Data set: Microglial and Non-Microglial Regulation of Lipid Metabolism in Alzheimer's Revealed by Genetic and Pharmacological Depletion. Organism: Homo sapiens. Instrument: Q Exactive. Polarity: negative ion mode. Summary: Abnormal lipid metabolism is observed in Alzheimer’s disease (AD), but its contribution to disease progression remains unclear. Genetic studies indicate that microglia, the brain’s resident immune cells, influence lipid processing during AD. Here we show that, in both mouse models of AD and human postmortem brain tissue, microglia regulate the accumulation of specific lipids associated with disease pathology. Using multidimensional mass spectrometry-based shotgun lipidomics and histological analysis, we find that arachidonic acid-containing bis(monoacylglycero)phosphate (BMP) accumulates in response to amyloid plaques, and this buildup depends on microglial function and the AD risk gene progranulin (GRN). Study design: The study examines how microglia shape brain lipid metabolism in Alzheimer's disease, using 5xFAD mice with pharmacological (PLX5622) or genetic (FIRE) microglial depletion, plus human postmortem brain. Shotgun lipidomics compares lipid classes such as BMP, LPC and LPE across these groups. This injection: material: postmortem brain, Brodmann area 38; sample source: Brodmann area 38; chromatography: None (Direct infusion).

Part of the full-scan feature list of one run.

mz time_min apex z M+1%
595.910 2.92 8.0e4 - -
810.432 2.93 9.7e4 - -
788.575 2.93 9.0e4 - -
896.557 2.93 8.2e4 - -
933.915 2.93 7.9e4 - -
627.447 2.93 7.4e4 - -
598.355 2.93 7.4e4 - -
793.495 2.93 7.2e4 - -
844.555 2.94 9.9e4 - -
738.954 2.94 8.8e4 - -
817.528 2.94 6.5e4 - -
695.903 2.94 6.4e4 - -
601.947 2.94 5.9e4 - -
942.415 2.94 5.8e4 - -
600.941 2.94 5.7e4 - -
988.835 2.94 5.4e4 - -
728.898 2.95 9.6e4 - -
740.507 2.95 8.1e4 - -
603.507 2.95 7.8e4 - -
922.648 2.95 5.6e4 - -
824.571 2.96 7.2e4 - -
600.489 2.96 6.5e4 - -
766.564 2.96 5.1e4 - -
678.902 2.97 1.0e5 - -
862.607 2.97 8.7e4 - -
584.351 2.98 6.9e4 - -
550.515 2.99 7.2e4 - -
592.561 2.99 7.1e4 - -
756.376 2.99 7.0e4 - -
850.515 2.99 6.6e4 - -
757.514 2.99 6.5e4 - -
773.546 2.99 5.3e4 - -
950.915 3.00 7.5e4 - -
811.891 3.00 7.2e4 - -
805.600 3.00 6.8e4 - -
734.966 3.00 6.6e4 - -
665.434 3.00 6.0e4 - -
878.490 3.00 5.9e4 - -
872.530 3.00 5.6e4 - -
593.868 3.01 6.8e4 - -
935.661 3.01 5.8e4 - -
594.875 3.02 8.9e4 2 93
924.919 3.02 7.6e4 - -
585.307 3.02 6.1e4 - -
723.511 3.02 5.5e4 - -
804.531 3.03 9.3e4 - -
961.879 3.03 6.4e4 - -
778.895 3.03 6.0e4 - -
618.373 3.04 9.7e4 - -
710.440 3.04 8.3e4 - -
809.425 3.04 8.5e4 - -
868.943 3.04 7.6e4 - -
793.551 3.04 7.2e4 - -
777.504 3.04 6.4e4 - -
645.906 3.04 6.2e4 - -
829.572 3.04 5.0e4 - -
724.939 3.05 6.1e4 - -
867.924 3.06 7.4e4 - -
883.919 3.06 7.0e4 - -
660.948 3.06 4.7e4 - -
588.274 3.07 6.4e4 - -
911.883 3.08 8.7e4 - -
968.935 3.08 7.3e4 - -
577.450 3.08 6.7e4 - -
760.537 3.08 6.4e4 - -
948.833 3.08 6.2e4 - -
730.496 3.08 5.9e4 - -
734.935 3.09 7.6e4 - -
896.557 3.09 7.5e4 - -
752.842 3.09 6.6e4 - -
869.602 3.09 5.7e4 - -
810.432 3.11 6.8e4 - -
765.304 3.11 5.5e4 - -
587.366 3.11 4.2e4 - -
685.585 3.11 4.8e4 - -
599.420 3.12 7.2e4 - -
861.886 3.12 5.8e4 - -
740.421 3.12 5.7e4 - -
950.915 3.13 7.7e4 - -
861.634 3.13 7.1e4 - -
723.450 3.13 5.8e4 - -
993.416 3.14 7.9e4 - -
588.488 3.14 6.6e4 - -
974.912 3.14 5.6e4 - -
759.430 3.14 5.3e4 - -
860.428 3.14 5.0e4 - -
620.915 3.15 7.4e4 - -
592.561 3.17 8.5e4 - -
957.780 3.17 8.9e4 - -
809.427 3.17 8.2e4 - -
596.466 3.17 7.2e4 - -
737.437 3.17 6.0e4 - -
572.476 3.17 5.5e4 - -
990.916 3.17 5.2e4 - -
585.307 3.18 8.0e4 - -
606.875 3.18 6.3e4 - -
603.317 3.18 5.8e4 - -
901.536 3.18 5.0e4 - -
676.437 3.19 8.6e4 - -
824.929 3.19 5.7e4 - -
725.430 3.19 5.3e4 - -
629.486 3.19 5.0e4 - -
678.902 3.20 7.9e4 - -
722.464 3.20 7.2e4 - -
624.948 3.20 7.2e4 - -
734.966 3.20 6.6e4 - -
617.365 3.21 9.6e4 - -
714.996 3.21 5.5e4 - -
973.829 3.21 5.0e4 - -
752.553 3.22 9.9e4 - -
878.490 3.22 7.7e4 - -
844.598 3.22 7.2e4 - -
919.664 3.22 6.9e4 - -
988.835 3.22 5.4e4 - -
860.588 3.23 6.5e4 - -
870.549 3.23 5.0e4 - -
808.562 3.24 8.8e4 - -
819.530 3.24 8.6e4 - -
793.495 3.24 7.4e4 - -
593.867 3.24 7.2e4 - -
864.604 3.24 5.5e4 - -
592.358 3.24 9.2e4 - -
618.373 3.24 8.0e4 - -
760.435 3.24 6.1e4 - -
723.450 3.24 5.7e4 - -
872.530 3.24 5.6e4 - -
805.601 3.24 5.4e4 - -
643.549 3.24 4.5e4 - -
607.467 3.25 6.4e4 - -
896.557 3.26 7.8e4 - -
885.590 3.28 4.9e4 - -
740.421 3.29 6.2e4 - -
767.931 3.30 7.6e4 - -
869.603 3.30 5.3e4 - -
798.558 3.31 6.4e4 - -
709.335 3.31 5.6e4 - -
943.419 3.31 5.5e4 - -
797.509 3.31 4.6e4 - -
700.934 3.31 6.0e4 - -
680.951 3.31 5.2e4 - -
590.946 3.31 5.1e4 - -
983.839 3.31 5.0e4 - -
665.434 3.31 4.1e4 - -
968.935 3.32 8.8e4 - -
752.842 3.32 7.0e4 - -
741.935 3.32 6.7e4 - -
905.510 3.33 7.2e4 - -
810.432 3.34 5.7e4 - -
809.426 3.34 5.0e4 - -
893.423 3.35 8.2e4 - -
959.414 3.35 7.6e4 - -
800.926 3.35 7.6e4 - -
814.589 3.35 5.9e4 - -
770.499 3.35 5.4e4 - -
567.530 3.35 4.9e4 - -
579.254 3.35 4.3e4 - -
805.600 3.37 7.3e4 - -
558.309 3.37 5.3e4 - -
817.528 3.37 5.1e4 - -
760.435 3.38 5.5e4 - -
606.875 3.38 5.3e4 - -
727.368 3.38 4.5e4 - -
594.876 3.38 8.8e4 2 70
584.946 3.38 7.6e4 - -
722.464 3.38 7.3e4 - -
730.496 3.38 7.2e4 - -
763.296 3.38 4.6e4 - -
603.317 3.39 5.7e4 - -
629.541 3.40 6.4e4 - -
587.366 3.40 6.1e4 - -
740.507 3.40 5.6e4 - -
708.937 3.40 4.8e4 - -
584.455 3.40 4.5e4 - -
734.966 3.41 8.4e4 - -
788.575 3.41 8.4e4 - -
804.560 3.41 6.9e4 - -
922.648 3.41 6.8e4 - -
760.543 3.41 6.5e4 - -
764.464 3.41 5.2e4 - -
596.466 3.42 9.0e4 - -
760.537 3.42 8.0e4 - -
605.868 3.42 6.2e4 - -
871.562 3.42 5.7e4 - -
781.527 3.42 5.6e4 - -
773.546 3.42 5.1e4 - -
850.515 3.43 8.5e4 - -
783.530 3.43 6.0e4 - -
830.584 3.43 5.9e4 - -
617.365 3.43 5.7e4 - -
676.437 3.43 5.6e4 - -
747.490 3.45 8.3e4 - -
915.581 3.45 7.5e4 - -
959.917 3.45 7.1e4 - -
950.915 3.45 7.0e4 - -
558.950 3.45 6.2e4 - -
892.479 3.45 5.1e4 - -
567.530 3.45 5.1e4 - -
723.450 3.45 5.5e4 - -
607.467 3.46 7.9e4 - -
633.270 3.46 5.3e4 - -
